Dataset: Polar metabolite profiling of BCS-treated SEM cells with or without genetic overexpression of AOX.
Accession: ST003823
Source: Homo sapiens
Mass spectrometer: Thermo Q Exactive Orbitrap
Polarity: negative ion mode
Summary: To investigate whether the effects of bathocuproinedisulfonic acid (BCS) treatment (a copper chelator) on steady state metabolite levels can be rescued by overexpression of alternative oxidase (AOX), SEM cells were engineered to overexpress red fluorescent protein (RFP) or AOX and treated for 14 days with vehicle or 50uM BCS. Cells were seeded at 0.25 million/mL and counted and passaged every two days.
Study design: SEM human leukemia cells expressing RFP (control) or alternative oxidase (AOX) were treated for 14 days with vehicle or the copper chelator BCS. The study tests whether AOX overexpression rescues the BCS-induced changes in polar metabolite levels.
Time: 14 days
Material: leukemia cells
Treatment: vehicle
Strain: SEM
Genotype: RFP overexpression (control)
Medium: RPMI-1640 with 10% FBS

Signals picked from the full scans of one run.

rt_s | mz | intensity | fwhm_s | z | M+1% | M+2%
338 | 140.990 | 9.1e5 | 12 | - | - | -
341 | 306.843 | 1.0e6 | 6 | - | - | -
341 | 138.943 | 1.2e6 | 9 | - | - | -
341 | 353.974 | 1.1e6 | 9 | - | - | -
344 | 168.045 | 1.1e6 | 10 | - | - | -
345 | 244.007 | 5.3e5 | 4 | - | - | -
347 | 178.992 | 6.5e5 | 21 | - | - | -
347 | 277.018 | 6.0e5 | 3 | - | - | -
348 | 299.034 | 3.2e5 | 7 | - | - | -
348 | 395.172 | 8.8e5 | 6 | - | - | -
348 | 183.988 | 8.3e5 | 10 | - | - | -
348 | 258.091 | 5.0e5 | 4 | - | - | -
348 | 378.970 | 4.5e5 | 8 | - | - | -
348 | 625.951 | 4.2e5 | 16 | - | - | -
348 | 776.962 | 4.1e5 | 13 | - | - | -
348 | 154.996 | 3.7e5 | 6 | - | - | -
348 | 294.993 | 2.9e5 | 8 | - | - | -
348 | 247.011 | 2.0e5 | 40 | - | - | -
350 | 379.978 | 1.2e6 | 12 | - | - | -
350 | 165.997 | 8.1e5 | 19 | - | - | -
350 | 75.009 | 7.9e5 | 18 | - | - | -
350 | 595.983 | 3.4e5 | 4 | - | - | -
350 | 325.185 | 3.3e5 | 15 | - | - | -
350 | 199.991 | 3.3e5 | 6 | - | - | -
350 | 214.009 | 2.7e5 | 10 | - | - | -
350 | 156.996 | 2.2e5 | 7 | - | - | -
350 | 460.901 | 2.2e5 | 43 | - | - | -
350 | 103.040 | 2.2e5 | 7 | - | - | -
350 | 271.035 | 1.6e5 | 5 | - | - | -
350 | 98.025 | 1.1e5 | 7 | - | - | -
351 | 813.926 | 3.6e5 | 9 | - | - | -
351 | 143.071 | 3.2e5 | 13 | - | - | -
351 | 93.034 | 3.0e5 | 10 | - | - | -
351 | 197.996 | 2.5e5 | 6 | - | - | -
351 | 382.983 | 2.2e5 | 20 | - | - | -
351 | 277.144 | 1.8e5 | 12 | - | - | -
351 | 339.200 | 1.6e5 | 7 | - | - | -
353 | 348.996 | 3.1e5 | 20 | - | - | -
353 | 286.919 | 6.9e5 | 45 | - | - | -
353 | 122.025 | 5.5e5 | 35 | - | - | -
353 | 368.010 | 4.3e5 | 22 | - | - | -
353 | 220.179 | 4.2e5 | 14 | - | - | -
353 | 101.061 | 3.7e5 | 79 | - | - | -
353 | 165.019 | 3.1e5 | 15 | - | - | -
353 | 144.030 | 2.5e5 | 22 | - | - | -
353 | 584.976 | 1.8e5 | 25 | - | - | -
353 | 185.155 | 1.8e5 | 31 | - | - | -
353 | 472.943 | 1.6e5 | 6 | - | - | -
353 | 153.946 | 1.3e5 | 18 | - | - | -
354 | 394.897 | 3.5e5 | 11 | - | - | -
354 | 626.954 | 1.1e5 | 18 | - | - | -
354 | 269.024 | 7.0e4 | 6 | - | - | -
354 | 426.937 | 6.7e5 | 4 | - | - | -
354 | 87.045 | 4.5e5 | 76 | - | - | -
354 | 288.917 | 3.7e5 | 40 | - | - | -
354 | 110.025 | 2.8e5 | 53 | - | - | -
354 | 762.971 | 2.1e5 | 6 | - | - | -
354 | 277.944 | 1.6e5 | 4 | - | - | -
354 | 226.018 | 1.4e5 | 9 | - | - | -
354 | 371.066 | 1.2e5 | 6 | - | - | -
354 | 169.087 | 1.1e5 | 7 | - | - | -
355 | 290.012 | 8.4e4 | 6 | - | - | -
356 | 171.139 | 5.5e5 | 141 | - | - | -
356 | 297.048 | 4.0e5 | 14 | - | - | -
356 | 166.054 | 3.8e5 | 37 | - | - | -
356 | 223.028 | 2.3e5 | 10 | - | - | -
356 | 241.020 | 1.6e5 | 6 | - | - | -
356 | 349.014 | 8.2e4 | 4 | - | - | -
357 | 245.028 | 5.5e4 | 6 | - | - | -
357 | 246.023 | 5.7e5 | 56 | - | - | -
357 | 227.202 | 3.3e5 | 138 | - | - | -
357 | 157.087 | 2.8e5 | 134 | - | - | -
357 | 137.036 | 2.4e5 | 15 | - | - | -
357 | 423.059 | 1.4e5 | 17 | - | - | -
357 | 322.981 | 1.0e5 | 9 | - | - | -
357 | 235.170 | 9.8e4 | 7 | - | - | -
357 | 80.779 | 9.6e4 | 10 | - | - | -
357 | 269.211 | 8.5e4 | 6 | - | - | -
359 | 458.903 | 3.2e5 | 75 | - | - | -
359 | 183.103 | 1.8e5 | 4 | - | - | -
359 | 269.249 | 1.2e5 | 16 | - | - | -
359 | 201.982 | 1.1e5 | 6 | - | - | -
359 | 581.000 | 1.0e5 | 12 | - | - | -
359 | 411.048 | 5.8e4 | 6 | - | - | -
360 | 363.039 | 1.7e5 | 46 | - | - | -
360 | 71.014 | 4.8e5 | 31 | - | - | -
360 | 153.992 | 3.6e5 | 10 | - | - | -
360 | 311.169 | 2.9e5 | 27 | - | - | -
360 | 219.015 | 2.4e5 | 25 | - | - | -
360 | 146.025 | 1.6e5 | 115 | - | - | -
360 | 242.176 | 1.5e5 | 16 | - | - | -
360 | 135.971 | 1.4e5 | 73 | - | - | -
360 | 193.024 | 1.4e5 | 27 | - | - | -
360 | 165.993 | 1.1e5 | 12 | - | - | -
360 | 297.153 | 1.0e5 | 4 | - | - | -
360 | 377.054 | 9.8e4 | 6 | - | - | -
360 | 205.160 | 9.3e4 | 19 | - | - | -
360 | 220.008 | 8.6e4 | 12 | - | - | -
360 | 233.016 | 7.4e4 | 4 | - | - | -
360 | 309.171 | 7.1e4 | 4 | - | - | -
